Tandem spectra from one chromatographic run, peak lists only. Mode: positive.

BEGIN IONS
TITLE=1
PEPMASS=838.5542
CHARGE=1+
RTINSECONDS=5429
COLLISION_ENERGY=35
313.3428 100
575.4947 78
541.2090 68
337.3777 39
565.3889 39
803.5074 13
820.9215 9
330.9062 5
577.6085 4
779.6656 4
610.4593 4
314.3483 3
593.3608 3
END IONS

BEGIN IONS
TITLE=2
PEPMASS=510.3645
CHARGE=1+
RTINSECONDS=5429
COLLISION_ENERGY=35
502.4508 100
492.8085 60
335.2244 43
421.0811 41
337.1270 30
415.6995 29
267.7113 27
492.0695 27
382.4083 25
451.4503 23
337.9054 20
368.6826 19
503.5923 17
423.0867 14
271.3316 14
327.3342 13
449.3093 13
177.1268 12
END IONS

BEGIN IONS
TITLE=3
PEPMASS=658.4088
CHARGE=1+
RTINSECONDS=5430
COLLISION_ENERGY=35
517.4617 100
640.4683 76
END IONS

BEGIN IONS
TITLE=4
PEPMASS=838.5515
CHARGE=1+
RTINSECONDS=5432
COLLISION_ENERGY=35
313.3122 100
575.4810 67
541.2481 59
337.2279 30
565.2328 28
803.4828 13
821.3206 8
339.2362 5
467.1534 5
577.3919 5
437.2940 5
539.3220 4
330.9359 4
245.1962 3
END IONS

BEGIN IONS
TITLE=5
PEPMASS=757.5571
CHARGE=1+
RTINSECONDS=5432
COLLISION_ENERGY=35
739.3942 100
465.4325 81
609.5838 64
395.4366 56
511.1328 54
429.3495 54
501.3124 53
575.6288 47
421.4955 46
451.5276 45
595.4047 45
742.1922 43
596.5507 42
585.0278 39
727.6948 38
455.0679 37
479.4816 34
443.2056 30
END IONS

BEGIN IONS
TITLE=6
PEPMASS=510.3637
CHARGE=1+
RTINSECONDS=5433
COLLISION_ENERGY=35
502.4781 100
492.1628 85
493.3614 63
474.2602 41
346.3552 28
455.3400 28
450.4801 22
475.4315 20
409.3221 19
187.2054 18
420.1418 15
335.0121 15
322.3512 15
401.2219 14
369.2878 13
425.3856 12
435.1256 12
426.7402 12
END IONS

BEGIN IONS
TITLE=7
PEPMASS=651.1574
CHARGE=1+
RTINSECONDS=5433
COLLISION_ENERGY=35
271.0511 100
519.0748 64
433.1776 5
565.0580 4
475.1974 3
END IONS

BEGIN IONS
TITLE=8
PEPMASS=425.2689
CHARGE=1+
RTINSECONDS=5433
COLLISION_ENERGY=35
407.3851 100
406.2656 25
365.2903 22
184.1027 16
281.1941 16
337.1677 16
379.3602 16
295.3350 14
325.0335 14
375.2035 13
408.4601 13
347.2752 11
161.0356 10
327.2875 9
185.2095 9
231.0745 7
382.9642 7
238.8876 7
END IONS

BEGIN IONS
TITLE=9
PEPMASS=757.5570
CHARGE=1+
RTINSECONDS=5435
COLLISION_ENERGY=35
595.4524 100
541.5911 49
513.4009 48
500.3027 43
496.3989 42
501.5872 35
519.2572 35
725.2925 34
559.2420 33
287.1515 32
478.3525 31
645.6246 29
405.9225 28
507.9717 28
579.6924 26
542.7680 26
721.3967 25
583.2770 23
END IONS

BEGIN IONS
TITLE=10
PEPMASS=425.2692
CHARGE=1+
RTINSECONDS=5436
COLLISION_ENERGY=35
407.2185 100
295.1692 44
337.3358 29
397.2516 28
184.0953 23
383.3184 20
177.2177 19
315.3203 18
339.2936 16
389.1871 16
223.0939 16
246.8159 16
384.2137 15
365.4527 14
251.1367 13
395.2353 12
122.9491 12
256.9953 12
END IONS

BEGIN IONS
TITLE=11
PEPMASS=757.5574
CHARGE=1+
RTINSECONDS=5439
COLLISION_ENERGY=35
501.3150 100
739.2120 87
609.5804 82
731.3945 75
286.7973 63
496.4779 62
573.4997 55
503.5151 54
533.5057 48
567.4780 45
675.7696 40
381.0345 35
697.5020 34
673.6119 33
740.5478 33
409.4478 32
575.4363 32
607.5043 31
END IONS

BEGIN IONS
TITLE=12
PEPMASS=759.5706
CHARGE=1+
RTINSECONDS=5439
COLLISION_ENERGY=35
741.4483 100
742.5202 86
593.1816 74
562.3986 73
292.9669 70
530.5284 69
577.5591 59
706.3631 52
727.3784 52
533.5616 50
544.2886 50
685.4002 44
574.0297 44
580.2097 44
511.2808 44
715.7025 43
578.3818 43
606.7579 39
END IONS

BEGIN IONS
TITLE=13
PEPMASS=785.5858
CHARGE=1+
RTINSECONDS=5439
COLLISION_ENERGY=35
644.4188 100
388.4309 14
387.2906 6
643.3038 6
767.6140 5
END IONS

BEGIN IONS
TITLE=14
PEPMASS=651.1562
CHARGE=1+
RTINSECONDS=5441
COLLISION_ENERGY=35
271.0560 100
519.0605 63
565.0536 7
433.0411 5
475.2422 3
END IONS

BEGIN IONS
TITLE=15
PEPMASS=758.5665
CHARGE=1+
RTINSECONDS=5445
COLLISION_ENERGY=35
739.9286 100
496.1901 75
561.2391 69
461.0198 55
313.2493 50
596.4860 48
543.5549 44
573.1635 42
577.6964 40
529.4683 38
500.9864 34
598.5026 32
671.4626 30
678.4630 30
364.9466 29
502.2888 29
400.1482 29
705.6630 29
END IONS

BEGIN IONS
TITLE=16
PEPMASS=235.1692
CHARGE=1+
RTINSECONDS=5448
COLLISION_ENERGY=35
217.1705 100
189.1798 91
175.1172 39
179.0897 31
121.0676 25
137.0135 13
125.0101 12
133.0338 10
141.0453 9
147.0592 8
119.0522 8
207.1333 8
199.1255 8
193.0051 7
177.1705 6
165.0689 5
151.0477 5
161.0102 5
END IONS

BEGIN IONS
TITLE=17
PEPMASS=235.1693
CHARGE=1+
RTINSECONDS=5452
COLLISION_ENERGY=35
217.0984 100
189.1991 91
175.0986 37
179.0685 36
121.0637 27
136.9902 13
141.0763 12
125.0162 10
207.1837 9
133.0891 9
165.0349 8
119.0527 7
147.1024 7
199.1653 7
151.0811 7
193.0932 6
177.1354 6
106.9211 5
END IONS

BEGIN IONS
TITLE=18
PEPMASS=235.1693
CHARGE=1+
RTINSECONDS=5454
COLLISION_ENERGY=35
217.1031 100
189.1163 88
175.0637 40
179.0933 35
121.0151 24
137.0115 13
141.0440 10
133.0058 9
125.0701 8
207.1393 7
147.1133 7
199.1570 7
193.1407 6
119.0681 6
165.0348 6
161.0340 5
151.0398 5
177.0961 5
END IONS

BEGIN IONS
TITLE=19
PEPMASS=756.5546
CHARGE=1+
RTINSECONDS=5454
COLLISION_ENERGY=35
478.3813 100
500.3904 94
559.3108 56
496.4985 56
703.5831 27
644.8152 23
684.6888 21
681.6784 21
710.6271 20
254.8665 19
737.7988 19
714.9626 15
534.8636 15
695.5022 15
643.8703 15
712.7430 14
533.8541 14
359.2143 14
END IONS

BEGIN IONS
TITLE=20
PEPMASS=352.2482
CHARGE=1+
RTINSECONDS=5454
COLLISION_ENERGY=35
335.2321 100
255.1908 29
203.1530 23
191.1076 16
311.9870 14
311.2077 12
179.0572 12
307.1176 11
283.1392 10
265.0807 10
325.3063 9
189.0990 9
166.1502 9
297.0452 9
269.0556 9
147.1864 9
247.2116 7
233.1604 7
END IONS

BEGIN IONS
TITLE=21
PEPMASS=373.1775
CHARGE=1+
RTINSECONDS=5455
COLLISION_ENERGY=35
354.2533 100
355.3413 86
273.0423 59
313.2118 23
271.2748 15
299.1502 12
150.9852 10
285.1624 10
314.3409 9
336.9805 8
300.2090 8
225.0717 7
159.0377 7
312.3470 7
238.0367 6
107.0217 6
357.1070 6
344.9730 6
END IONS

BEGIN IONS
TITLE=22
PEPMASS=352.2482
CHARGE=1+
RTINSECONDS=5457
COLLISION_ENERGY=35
335.2348 100
311.1989 40
179.0790 29
255.2105 26
311.9992 21
188.9805 19
253.2224 19
191.1065 18
325.2804 18
147.0280 17
203.0018 16
251.1362 15
295.0798 15
296.8091 13
279.0123 13
163.1032 9
336.3064 9
269.0483 8
END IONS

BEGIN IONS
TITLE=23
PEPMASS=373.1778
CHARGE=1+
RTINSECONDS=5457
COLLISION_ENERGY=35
354.3492 100
355.4256 71
273.1304 44
283.2976 36
313.3272 29
139.0424 21
341.2129 17
345.3167 14
183.1917 12
337.2646 12
121.0483 10
326.3831 9
294.9581 9
210.9798 9
173.2120 8
291.0495 7
299.3037 7
323.1100 7
END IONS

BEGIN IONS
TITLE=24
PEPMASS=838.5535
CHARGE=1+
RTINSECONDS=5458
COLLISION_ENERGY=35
313.3410 100
575.5334 65
541.2134 63
337.3593 39
565.3450 29
803.4364 12
577.6255 6
564.6182 6
467.0095 5
820.5755 4
821.4826 4
314.3479 4
355.4017 3
331.0844 3
END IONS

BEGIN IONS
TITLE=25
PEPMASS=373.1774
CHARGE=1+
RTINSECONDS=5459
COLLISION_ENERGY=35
354.3517 100
355.2422 98
273.0441 29
283.1873 18
356.7971 18
363.4425 16
340.9525 16
267.2679 13
345.3658 12
295.3322 11
326.1453 11
337.2982 10
303.1068 9
355.9539 9
275.0543 9
132.9058 8
299.0807 8
120.9811 8
END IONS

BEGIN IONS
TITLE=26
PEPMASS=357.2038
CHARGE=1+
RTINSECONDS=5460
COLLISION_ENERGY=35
257.0962 100
339.3599 5
338.3508 4
END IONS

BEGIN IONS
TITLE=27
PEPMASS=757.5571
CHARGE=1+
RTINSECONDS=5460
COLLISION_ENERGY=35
496.3844 100
739.4030 75
478.3086 49
683.3915 35
574.5919 34
491.2773 30
411.3954 29
740.6416 29
460.1741 28
477.2195 27
557.4082 25
356.4362 24
523.2886 24
497.3559 23
439.4760 21
472.1923 20
327.2278 19
269.0771 18
END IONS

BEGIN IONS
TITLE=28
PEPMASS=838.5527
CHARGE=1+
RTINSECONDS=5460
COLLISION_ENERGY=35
313.2883 100
575.5524 99
541.3212 72
337.3591 45
565.3486 35
803.3494 23
593.5949 8
821.2904 6
785.4742 6
371.3011 5
820.5304 4
282.7964 4
650.3793 4
331.0924 4
END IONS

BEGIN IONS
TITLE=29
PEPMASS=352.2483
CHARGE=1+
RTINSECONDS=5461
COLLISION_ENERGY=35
334.3047 100
311.2695 26
281.8719 13
325.3528 9
338.2261 9
294.2715 8
305.9468 8
188.8369 8
127.1365 7
221.1259 7
333.6978 7
168.8005 6
178.1404 5
164.9421 5
234.9572 5
212.1922 4
100.0421 4
END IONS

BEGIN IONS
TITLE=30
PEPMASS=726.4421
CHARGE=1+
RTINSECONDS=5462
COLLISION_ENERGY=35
529.3980 100
691.4025 23
511.4971 19
547.3946 13
673.3568 9
307.3092 8
461.4319 7
605.4318 5
493.3480 5
690.4884 4
443.4175 4
709.6360 4
297.2695 4
708.5458 3
END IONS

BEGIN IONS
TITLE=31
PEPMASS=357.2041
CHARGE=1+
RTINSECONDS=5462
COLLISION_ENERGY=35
257.1118 100
338.3375 5
339.3411 5
END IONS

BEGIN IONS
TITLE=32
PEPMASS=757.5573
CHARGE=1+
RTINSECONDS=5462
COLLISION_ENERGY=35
501.4625 100
500.5836 73
479.5158 65
609.5998 62
287.1087 59
496.2899 57
713.7260 54
399.0782 45
497.3579 43
282.9126 38
639.2914 38
574.5453 37
451.2079 36
637.7252 36
669.6678 35
632.2311 30
339.0896 28
739.3238 28
END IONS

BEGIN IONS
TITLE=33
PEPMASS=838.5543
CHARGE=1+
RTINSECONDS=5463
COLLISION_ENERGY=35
313.2420 100
575.4358 78
541.3962 70
565.3751 43
337.3362 33
803.3584 25
540.7565 11
821.3267 10
610.1075 7
263.1576 6
593.4102 4
314.3256 4
577.4401 4
467.3478 4
564.5897 4
257.1145 3
END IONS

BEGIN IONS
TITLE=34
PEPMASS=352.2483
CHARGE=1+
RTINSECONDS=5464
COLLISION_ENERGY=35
334.2682 100
311.1478 30
334.9890 14
234.9396 8
258.1768 8
147.9314 8
154.1078 7
250.1666 7
264.2478 6
177.1679 6
173.0611 5
182.0606 5
240.0590 5
192.1504 5
254.1430 4
157.0027 4
308.8874 4
216.7617 4
END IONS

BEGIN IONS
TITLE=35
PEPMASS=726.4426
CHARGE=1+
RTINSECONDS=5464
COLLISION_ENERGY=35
529.4005 100
511.4186 28
691.3732 21
673.4250 17
461.4260 12
547.3281 11
307.2792 10
708.3930 5
419.3151 4
493.5784 4
605.1585 4
END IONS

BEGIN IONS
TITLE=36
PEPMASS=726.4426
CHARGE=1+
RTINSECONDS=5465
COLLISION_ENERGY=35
530.3734 100
692.4542 57
529.5308 33
512.0091 31
548.3870 30
393.2436 27
461.3914 23
674.6246 19
662.9734 17
379.2036 14
621.6087 14
455.4307 14
710.3959 12
494.4145 12
606.5435 12
695.2635 11
547.2119 10
653.2266 10
END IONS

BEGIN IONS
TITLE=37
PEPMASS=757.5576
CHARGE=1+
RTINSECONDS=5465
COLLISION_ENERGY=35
478.5580 100
500.3837 66
501.4066 62
497.5021 60
711.4881 49
646.0359 45
685.9710 39
739.5195 38
595.5231 38
502.3519 36
740.6994 36
416.2538 34
493.3933 34
529.4396 33
511.7114 31
613.4660 30
683.4221 29
533.2631 28
END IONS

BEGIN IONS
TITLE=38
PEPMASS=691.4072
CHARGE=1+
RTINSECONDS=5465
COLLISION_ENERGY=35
529.4551 100
673.3762 50
357.2773 33
511.3596 18
655.3233 12
547.3312 9
501.5369 8
419.3332 8
455.3875 7
527.5496 4
461.4847 4
441.2053 4
299.1684 4
637.3694 4
227.0691 3
375.4115 3
493.5375 3
609.4154 3
END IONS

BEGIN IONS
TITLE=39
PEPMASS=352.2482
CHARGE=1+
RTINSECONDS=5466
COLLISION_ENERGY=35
334.2689 100
316.3463 32
335.3983 23
337.6938 17
127.0025 15
311.2654 12
310.3135 11
307.2439 10
234.7950 9
279.1498 9
192.1570 8
258.1780 8
199.2102 8
135.0888 7
138.0364 7
321.8124 7
196.0199 7
292.1457 7
END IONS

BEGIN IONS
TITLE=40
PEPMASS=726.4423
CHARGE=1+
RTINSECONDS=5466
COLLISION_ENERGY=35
529.3799 100
511.4842 34
691.3188 17
461.4349 16
673.3946 12
547.3621 9
307.2306 6
501.5493 6
297.2847 5
419.4360 4
605.3784 4
229.1206 4
655.5789 4
END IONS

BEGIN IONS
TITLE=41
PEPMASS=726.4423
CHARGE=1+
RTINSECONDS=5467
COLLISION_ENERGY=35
530.4555 100
529.4042 43
512.3990 25
674.5408 17
318.3729 16
511.3754 15
691.9777 13
609.5285 11
462.2725 11
683.6248 10
338.1306 10
547.2515 10
458.5630 9
448.9691 9
517.3182 8
479.5469 8
433.2903 8
625.6634 7
END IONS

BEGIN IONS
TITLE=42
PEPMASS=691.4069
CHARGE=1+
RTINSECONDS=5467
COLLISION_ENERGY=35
529.3782 100
673.3554 64
511.4966 36
357.1630 17
655.3159 13
501.3645 13
461.3959 10
547.4163 10
419.3278 10
441.3651 9
637.4449 9
527.4706 5
437.3824 5
487.4967 4
493.4450 4
285.1998 4
645.4817 3
587.3528 3
END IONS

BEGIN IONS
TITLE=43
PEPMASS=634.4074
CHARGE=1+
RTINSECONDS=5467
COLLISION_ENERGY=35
493.4285 100
616.4487 58
313.3354 21
591.1996 16
407.3762 7
536.5613 3
END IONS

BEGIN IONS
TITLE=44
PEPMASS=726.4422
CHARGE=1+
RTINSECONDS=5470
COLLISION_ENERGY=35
530.4928 100
529.5098 86
709.4654 65
692.1291 33
512.2540 30
663.7955 21
335.2934 21
423.4375 18
499.4631 18
665.9948 17
690.6340 16
409.4791 16
410.3741 16
234.2647 16
667.4156 14
487.2477 14
634.3292 14
523.2858 14
END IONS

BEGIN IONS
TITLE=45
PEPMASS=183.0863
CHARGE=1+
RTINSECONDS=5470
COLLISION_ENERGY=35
164.9615 100
146.9519 58
128.9667 10
68.8954 4
111.0034 3
END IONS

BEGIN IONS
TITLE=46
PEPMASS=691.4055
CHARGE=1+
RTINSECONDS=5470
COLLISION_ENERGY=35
529.3706 100
673.6113 51
511.4363 26
547.4891 15
357.2266 14
655.3942 10
501.5250 10
673.0046 9
461.3566 7
419.4583 7
637.4976 6
527.2579 5
441.2813 4
499.2454 4
493.4738 4
257.2331 3
437.4484 3
295.1948 3
END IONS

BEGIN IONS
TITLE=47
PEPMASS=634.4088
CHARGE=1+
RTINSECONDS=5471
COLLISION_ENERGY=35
493.3284 100
616.4619 49
313.2485 18
591.3665 14
407.3181 7
END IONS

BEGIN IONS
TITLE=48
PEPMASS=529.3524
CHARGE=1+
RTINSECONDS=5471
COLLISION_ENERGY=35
511.3536 100
223.1864 27
437.4407 19
419.4720 17
455.4733 16
409.2724 7
401.2507 7
493.5432 6
501.4333 5
297.2897 5
301.3335 5
339.2062 5
209.1039 4
283.2014 4
229.2076 4
319.3851 4
473.4688 4
187.1609 4
END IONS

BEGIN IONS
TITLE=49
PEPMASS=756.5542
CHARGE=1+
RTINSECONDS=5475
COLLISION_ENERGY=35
502.5064 100
287.1114 84
740.4396 80
382.0660 63
596.4818 55
573.6337 54
577.3079 41
220.7599 37
495.8387 35
281.1024 30
543.4343 28
519.4030 27
592.4940 26
671.8043 26
617.0395 25
695.5121 24
607.0886 22
564.3382 21
END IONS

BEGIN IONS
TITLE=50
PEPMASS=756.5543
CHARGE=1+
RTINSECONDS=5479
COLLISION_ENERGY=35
496.2570 100
740.4979 64
624.4798 62
741.4857 52
480.2630 47
626.6466 42
698.5934 41
574.4035 39
608.7532 38
575.6403 37
642.6460 37
420.7541 34
256.1486 34
262.3130 33
439.2009 32
645.4122 30
573.4811 29
646.7011 27
END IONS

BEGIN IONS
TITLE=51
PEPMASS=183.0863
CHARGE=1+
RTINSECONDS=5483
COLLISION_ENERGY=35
164.9560 100
147.0685 62
128.9991 11
68.8825 4
110.9994 3
END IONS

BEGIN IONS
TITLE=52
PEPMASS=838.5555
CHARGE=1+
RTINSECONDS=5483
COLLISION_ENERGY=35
313.2814 100
541.2693 79
575.5226 66
337.3347 40
565.4619 25
803.4379 23
767.4147 8
467.1501 7
593.3696 7
314.2031 6
564.8436 5
330.9450 4
577.6144 4
820.8183 4
491.3094 3
END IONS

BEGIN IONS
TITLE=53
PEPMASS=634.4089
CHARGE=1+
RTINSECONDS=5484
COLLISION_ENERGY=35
493.4001 100
616.4110 57
591.3211 19
313.3683 16
282.3100 9
407.3963 6
END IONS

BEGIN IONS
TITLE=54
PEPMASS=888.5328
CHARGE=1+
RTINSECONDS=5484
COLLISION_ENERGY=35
529.3723 100
673.4648 57
551.5789 20
632.5184 11
437.0671 10
502.3675 8
631.6713 7
852.4393 7
568.7545 7
691.4642 7
473.5472 6
724.6680 6
693.3904 6
483.0062 6
575.8236 6
391.3234 6
621.4244 5
783.1379 5
END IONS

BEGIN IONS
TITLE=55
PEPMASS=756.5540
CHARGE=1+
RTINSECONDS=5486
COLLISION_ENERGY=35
500.3596 100
595.6194 84
496.5334 73
501.4539 62
362.9484 51
594.8576 49
311.0457 40
365.1717 28
571.3019 28
577.5153 27
479.5203 27
457.8651 27
525.3551 27
697.9063 24
433.3508 24
312.9085 23
483.2538 23
711.5170 23
END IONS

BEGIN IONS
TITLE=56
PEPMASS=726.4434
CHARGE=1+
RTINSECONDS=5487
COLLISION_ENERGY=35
529.5405 100
461.0792 22
511.5542 17
691.5184 14
673.3776 13
510.9443 11
708.4770 10
647.4998 9
419.4167 8
567.5373 8
479.1202 7
680.5296 7
334.1477 7
663.0720 7
622.8533 6
696.0394 6
547.6249 6
495.4041 6
END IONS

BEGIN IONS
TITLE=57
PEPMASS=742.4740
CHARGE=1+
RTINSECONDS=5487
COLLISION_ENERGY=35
545.3962 100
689.3499 98
724.3668 57
707.0577 46
599.9019 37
668.3497 29
706.1161 25
527.4023 21
699.6249 19
560.3802 18
543.7629 16
408.3847 16
544.5494 16
429.7462 15
447.4248 15
437.3094 15
379.4550 14
578.5558 13
END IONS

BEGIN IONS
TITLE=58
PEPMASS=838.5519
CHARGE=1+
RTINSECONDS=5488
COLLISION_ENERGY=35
313.3375 100
541.2628 91
575.6539 72
565.3869 47
337.3644 41
803.2270 20
593.5764 8
331.2563 8
575.0422 7
467.1008 6
820.6691 6
803.8725 6
577.4326 5
263.2440 5
558.7354 5
539.3304 4
355.3509 3
792.3008 3
END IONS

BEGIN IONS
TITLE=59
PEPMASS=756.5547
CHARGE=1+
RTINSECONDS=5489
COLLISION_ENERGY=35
500.3948 100
739.4988 77
497.4156 62
595.4976 61
725.2926 48
501.4806 46
475.1392 40
391.3998 31
249.0730 26
487.2231 24
473.1222 23
609.6420 23
323.2045 21
720.6658 20
592.1262 20
527.2443 20
496.3651 19
675.4539 18
END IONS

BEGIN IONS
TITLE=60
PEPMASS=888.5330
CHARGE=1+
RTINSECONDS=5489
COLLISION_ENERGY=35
529.3153 100
673.3625 90
726.5218 18
691.3079 12
631.2941 12
660.1273 11
655.3323 10
551.6235 10
511.6230 7
537.9711 6
854.2249 6
828.3271 5
842.4711 5
409.3264 5
455.8193 5
569.0638 4
547.6397 4
475.4924 4
END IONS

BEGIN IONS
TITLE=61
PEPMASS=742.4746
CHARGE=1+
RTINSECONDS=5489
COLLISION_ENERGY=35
545.3169 100
689.3135 82
706.7537 30
303.2260 18
527.4228 16
609.6293 16
707.6743 15
400.1104 14
483.4405 14
628.7833 13
515.5652 13
725.3741 13
475.1058 13
601.5516 12
511.1036 11
423.1105 10
595.9977 10
600.8194 10
END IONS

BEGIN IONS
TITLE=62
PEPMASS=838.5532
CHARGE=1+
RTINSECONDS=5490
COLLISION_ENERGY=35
313.3470 100
541.3731 74
575.5338 69
337.3055 48
565.3160 44
803.5229 17
821.5120 12
467.1591 7
540.4023 6
263.2546 5
785.3249 5
820.6960 4
331.1404 4
610.3150 3
END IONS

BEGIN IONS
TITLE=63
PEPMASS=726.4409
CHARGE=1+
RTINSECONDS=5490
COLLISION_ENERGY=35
529.4587 100
708.4089 27
493.2711 14
695.2515 14
443.3086 12
229.1600 11
547.4207 11
613.1935 10
223.2731 9
681.2795 9
673.3329 8
689.7298 8
461.5211 8
666.4222 7
483.7839 6
437.3176 6
623.0835 6
373.2516 5
END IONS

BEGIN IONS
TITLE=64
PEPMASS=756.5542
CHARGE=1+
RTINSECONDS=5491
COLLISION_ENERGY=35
500.5261 100
595.3668 81
496.3517 68
497.4760 51
455.2180 44
683.5551 41
697.3153 41
739.2891 39
555.4352 34
734.0914 31
514.5986 31
740.5699 28
682.5113 26
335.2655 25
243.1972 24
284.1549 24
675.1191 22
457.3557 22
END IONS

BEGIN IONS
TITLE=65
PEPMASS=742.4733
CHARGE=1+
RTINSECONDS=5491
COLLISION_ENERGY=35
545.5284 100
724.1588 52
527.4406 32
601.4371 25
671.4091 25
393.1458 24
725.0344 16
599.6924 16
653.1128 12
445.6913 11
550.2485 10
489.3651 10
451.5159 10
541.2454 10
228.9950 9
387.8917 9
707.6911 9
225.1051 9
END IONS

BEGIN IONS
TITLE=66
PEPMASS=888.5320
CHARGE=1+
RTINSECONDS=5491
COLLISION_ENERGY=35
530.4568 100
674.4779 76
673.3832 19
335.4100 18
871.4296 17
632.0612 16
499.1441 15
637.6280 14
692.4872 14
552.5386 13
755.6871 13
759.5606 12
423.4128 12
860.5718 11
660.5423 11
529.4203 10
638.5341 10
625.6642 9
END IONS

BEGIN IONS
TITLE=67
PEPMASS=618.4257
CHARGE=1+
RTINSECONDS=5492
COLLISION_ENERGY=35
600.4144 100
582.4587 68
255.2238 25
567.4373 21
233.0490 21
477.5699 19
490.3703 18
564.4672 17
209.0931 16
414.3752 15
221.1491 14
476.8754 13
383.0002 13
502.4448 12
249.2794 12
337.1937 11
211.1546 11
365.2346 11
END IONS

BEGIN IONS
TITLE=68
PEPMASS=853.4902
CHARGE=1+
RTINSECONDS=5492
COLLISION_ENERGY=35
661.4246 100
421.4202 99
835.9037 69
505.4213 64
551.5452 55
561.3521 45
487.2286 44
637.3289 42
559.2263 38
511.4315 36
503.2321 33
633.7881 31
572.4831 28
585.4111 28
343.3409 25
723.1674 25
544.2504 25
479.3458 25
END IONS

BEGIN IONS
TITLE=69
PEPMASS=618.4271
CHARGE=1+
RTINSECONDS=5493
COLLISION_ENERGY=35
600.4343 100
582.4547 86
287.2986 27
233.1448 26
477.4797 26
599.7322 23
383.4206 23
255.2489 22
414.4066 19
221.2378 18
567.6667 17
225.2435 16
490.4974 16
476.3971 15
247.2617 14
273.0791 13
322.3099 11
249.0904 11
END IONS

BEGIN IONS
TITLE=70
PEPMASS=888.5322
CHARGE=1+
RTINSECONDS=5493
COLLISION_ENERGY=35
530.5632 100
674.5870 56
673.7880 33
703.5614 23
857.3325 17
411.4191 14
591.4734 13
528.8805 13
691.3064 12
734.5134 12
836.4720 11
771.2145 10
791.6507 10
659.6544 9
425.2194 9
615.2043 9
577.5735 8
502.4911 8
END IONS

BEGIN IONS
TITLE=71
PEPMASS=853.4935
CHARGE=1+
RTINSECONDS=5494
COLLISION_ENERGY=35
367.1958 100
835.6986 98
505.1992 83
511.3846 76
403.3140 74
421.3878 73
723.3631 66
825.1237 60
313.2088 56
439.3094 46
647.1740 46
519.4987 44
601.3034 44
677.4528 44
583.5763 42
351.6957 40
631.5497 40
607.1912 38
END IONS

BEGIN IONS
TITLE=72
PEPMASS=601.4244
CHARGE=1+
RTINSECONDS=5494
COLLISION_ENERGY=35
583.3028 100
565.4016 32
415.1265 19
456.7092 13
225.0417 13
343.2146 12
412.2540 10
421.2304 10
361.2969 9
233.1547 9
413.1622 8
411.3647 8
584.2614 8
201.2253 8
513.3177 8
551.3395 7
209.2065 7
432.7960 7
END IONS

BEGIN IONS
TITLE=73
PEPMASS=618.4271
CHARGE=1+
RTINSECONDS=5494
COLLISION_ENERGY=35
601.3386 100
583.6153 68
583.0096 36
225.1903 17
384.4034 16
233.2107 15
221.0200 14
477.4150 14
335.3560 13
383.4609 13
476.5292 13
478.2717 13
415.4578 12
521.2018 11
358.8253 11
491.1866 10
464.2593 10
211.0917 10
END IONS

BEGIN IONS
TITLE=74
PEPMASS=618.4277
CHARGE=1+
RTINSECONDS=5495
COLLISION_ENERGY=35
582.3430 100
600.3588 89
233.1619 29
477.4869 29
255.1112 27
285.3574 22
383.3698 21
221.1478 21
209.0613 18
399.3962 17
490.3973 16
237.1346 15
502.4790 15
414.4354 14
331.1949 14
299.2556 13
225.1432 13
567.5013 12
END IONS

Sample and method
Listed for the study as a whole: Petroselinum crispum, blank sample
Acquired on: LTQ-FT (Thermo Fisher Scientific)
Run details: organism: Petroselinum crispum; tissue: shoot; cultivar: Paramount; treatment: greenhouse grown, 34S labeled
Project: LC-MS analysis of parsley
Repository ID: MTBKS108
